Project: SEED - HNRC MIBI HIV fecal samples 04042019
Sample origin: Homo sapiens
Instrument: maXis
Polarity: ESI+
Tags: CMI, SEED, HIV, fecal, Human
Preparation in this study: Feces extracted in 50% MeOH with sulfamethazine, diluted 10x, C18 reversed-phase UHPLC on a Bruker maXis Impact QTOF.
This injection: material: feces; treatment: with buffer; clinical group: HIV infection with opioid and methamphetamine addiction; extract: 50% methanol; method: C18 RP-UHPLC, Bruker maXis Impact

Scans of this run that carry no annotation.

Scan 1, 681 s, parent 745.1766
STRONG | 327.2293,609.4808,610.4844,745.1744
WEAK | 328.2308,329.2272,467.3074,587.4958,611.4921,703.5233

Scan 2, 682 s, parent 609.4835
STRONG | 327.2277,328.2303,609.4819
WEAK | 329.2386

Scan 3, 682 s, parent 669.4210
STRONG | 327.2288,609.4825,669.4178
WEAK | 328.2330,329.2439,583.4640,610.4858,611.4918,667.3965

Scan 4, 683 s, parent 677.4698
STRONG | 327.2280,328.2312,609.4820,610.4849
WEAK | 329.2349,339.1765,609.3829,611.4928,612.4860,675.5128

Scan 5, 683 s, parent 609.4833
STRONG | 327.2277,328.2318,609.4818
WEAK | 329.2354

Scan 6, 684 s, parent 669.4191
STRONG | 327.2280,609.4843,669.4184
WEAK | 90.9785,107.9697,226.9494,328.2293,587.4929,610.4900,611.5038

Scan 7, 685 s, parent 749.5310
STRONG | 419.2546,703.5237,704.5281
WEAK | 327.2309,328.2305,329.2427,420.2628,609.4862,610.5024,669.4136,681.5371,682.5575,703.4294,703.6310,704.4518,705.5324,706.5374,745.8401,746.1758,746.5073

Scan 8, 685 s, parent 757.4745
STRONG | 703.5297,757.4712
WEAK | 419.2566,704.5306

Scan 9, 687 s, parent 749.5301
STRONG | 419.2542,703.5235,704.5278
WEAK | 420.2597,587.5029,610.4797,670.4217,705.5333,745.8511,746.2025

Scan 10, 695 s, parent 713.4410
STRONG | 713.4440
WEAK | 90.9767,226.9552,643.5275,644.5297

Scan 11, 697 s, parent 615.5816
STRONG | 615.5792
WEAK | 90.9768

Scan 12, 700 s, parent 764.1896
STRONG | 764.1899
WEAK | 101.0667,226.9519,554.3627,643.5300

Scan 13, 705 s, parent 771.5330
STRONG | 771.5293
WEAK | 158.9658,226.9518,277.2162,643.5236,644.5226
